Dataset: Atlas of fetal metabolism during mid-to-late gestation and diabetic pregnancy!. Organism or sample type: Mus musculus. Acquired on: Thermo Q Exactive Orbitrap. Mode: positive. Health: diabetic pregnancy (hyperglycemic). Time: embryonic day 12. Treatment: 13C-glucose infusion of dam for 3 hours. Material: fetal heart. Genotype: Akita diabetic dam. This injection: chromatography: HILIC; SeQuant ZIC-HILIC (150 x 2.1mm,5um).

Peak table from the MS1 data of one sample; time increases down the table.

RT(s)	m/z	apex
719	226.0976	6.6e3
719	353.2069	6.6e3
719	153.1275	6.5e3
719	264.1593	5.6e3
723	147.1316	1.3e5
723	147.0918	1.2e5
723	147.1068	1.1e5
723	191.1027	8.0e4
723	185.0688	7.9e4
723	226.0863	7.0e4
723	359.1641	5.2e4
723	266.0787	5.2e4
723	289.0535	4.9e4
723	147.1179	4.6e4
723	267.0715	4.4e4
723	129.1025	4.2e4
723	147.1050	3.9e4
723	213.0944	3.8e4
723	147.1207	3.5e4
723	210.1087	3.4e4
723	147.0962	3.2e4
723	147.1033	3.0e4
723	317.2181	2.2e4
723	236.0732	2.1e4
723	147.1289	2.0e4
723	337.1697	2.0e4
723	311.0354	1.9e4
723	212.1154	1.8e4
723	212.0729	1.7e4
723	435.1592	1.7e4
723	267.0592	1.6e4
723	283.0365	1.6e4
723	112.0761	1.2e4
723	273.0685	1.2e4
723	385.0288	1.0e4
723	247.0433	9.4e3
723	387.0301	8.5e3
723	435.1463	8.4e3
723	416.0278	8.1e3
723	305.0274	7.8e3
723	169.1185	7.7e3
723	224.1284	7.2e3
723	370.2334	6.7e3
723	315.0388	6.4e3
723	325.2344	5.9e3
723	286.2013	5.9e3
723	156.1385	5.7e3
723	298.2740	5.3e3
723	232.1181	4.8e3
726	148.1100	1.1e5
726	315.2002	9.7e4
726	337.1821	6.8e4
726	84.0815	5.9e4
726	331.1650	5.5e4
726	212.1276	5.2e4
726	209.0750	4.5e4
726	315.1876	4.1e4
726	353.1471	3.2e4
726	207.0509	3.0e4
726	174.1238	2.8e4
726	413.1644	2.4e4
726	207.0921	2.2e4
726	402.1646	2.1e4
726	477.2709	2.0e4
726	340.1900	1.8e4
726	380.1827	1.3e4
726	345.0487	1.3e4
726	225.0901	1.3e4
726	431.0121	1.2e4
726	475.1693	1.1e4
726	393.1394	1.1e4
726	499.2523	1.0e4
726	423.1829	9.7e3
726	449.0225	9.3e3
726	427.0408	8.7e3
726	500.1421	6.9e3
726	79.0032	6.2e3
730	147.1335	1.1e5
730	267.1128	8.8e4
730	147.1597	6.1e4
730	251.1351	4.3e4
730	173.1095	2.5e4
730	369.0561	2.3e4
730	363.0465	2.3e4
730	244.0967	1.7e4
730	249.0673	1.6e4
730	429.1422	1.6e4
730	469.0156	1.5e4
730	347.0742	1.5e4
730	285.0694	1.4e4
730	447.0334	1.3e4
730	229.0741	1.1e4
730	351.0457	9.7e3
730	243.1373	8.8e3
730	252.0490	7.9e3
730	146.1177	6.8e3
730	202.1441	6.7e3
730	200.1284	6.4e3
730	299.2581	6.2e3
730	297.0408	6.1e3
733	147.1372	3.3e4
733	289.0412	1.2e4
733	195.0917	8.5e3
733	189.0817	7.1e3
733	481.0167	5.6e3
733	113.0601	5.4e3
736	262.2378	7.5e3
736	213.1237	6.1e3
736	221.0743	5.3e3
740	212.1315	2.9e4
743	226.1799	4.9e3
747	175.1460	1.2e5
747	468.1825	7.8e4
747	212.0542	2.3e4
747	490.1651	1.7e4
747	212.1214	9.1e3
747	217.1797	8.6e3
747	342.1700	8.0e3
747	288.1956	6.4e3
747	119.0858	6.1e3
747	166.0499	6.0e3
747	216.1233	5.9e3
750	366.0407	1.0e5
750	164.0670	1.0e5
750	175.1810	8.9e4
750	360.0327	6.3e4
750	665.1287	6.2e4
750	304.0662	5.9e4
750	123.0406	5.4e4
750	180.0445	4.9e4
750	555.1472	4.4e4
750	401.0504	4.1e4
750	175.0547	3.2e4
750	388.0224	3.0e4
750	385.0729	2.6e4
750	423.0325	2.4e4
750	339.1034	2.2e4
750	660.1730	1.9e4
750	348.0728	1.7e4
750	382.0147	1.6e4
750	425.1400	1.5e4
750	141.1135	1.5e4
750	407.0546	1.4e4
750	286.0557	1.4e4
750	464.0188	1.3e4
750	194.0450	1.3e4
750	426.0498	9.8e3
750	464.0043	9.8e3
750	262.1438	9.1e3
750	157.1086	8.0e3
750	200.1646	7.2e3
750	220.1777	6.3e3
750	206.1026	5.6e3
750	177.0546	5.6e3
750	80.0213	4.8e3
753	386.2067	1.1e5
753	158.0925	1.1e5
753	212.0620	6.1e4
753	254.0924	4.4e4
753	70.0653	3.3e4
753	295.0777	3.0e4
753	130.0977	2.4e4
753	257.1496	2.2e4
753	518.1717	2.0e4
753	253.0964	1.7e4
753	201.1159	1.4e4
753	212.0506	1.2e4
753	302.9167	7.9e3
753	324.8986	7.8e3
753	202.1073	7.7e3
753	186.1125	7.4e3
753	198.1126	7.2e3
753	87.0790	6.1e3
753	315.1496	6.0e3
753	195.0652	5.9e3
753	186.1854	5.5e3
753	157.0860	5.4e3
753	112.0510	5.1e3
753	406.2226	5.0e3
756	219.0829	8.8e4
756	97.9919	5.7e4
756	219.1087	4.1e4
756	238.1148	2.8e4
756	213.0748	2.3e4
756	349.2303	2.0e4
756	175.3045	1.5e4
756	391.9605	1.5e4
756	179.0906	1.5e4
756	237.0811	1.4e4
756	174.9351	1.4e4
756	317.0596	1.2e4
756	223.0964	1.2e4
756	295.1188	1.1e4
756	371.2123	9.7e3
756	259.0753	9.4e3
756	279.0934	8.5e3
756	187.1079	8.4e3
756	180.1020	8.0e3
756	408.1885	7.4e3
756	246.9221	7.1e3
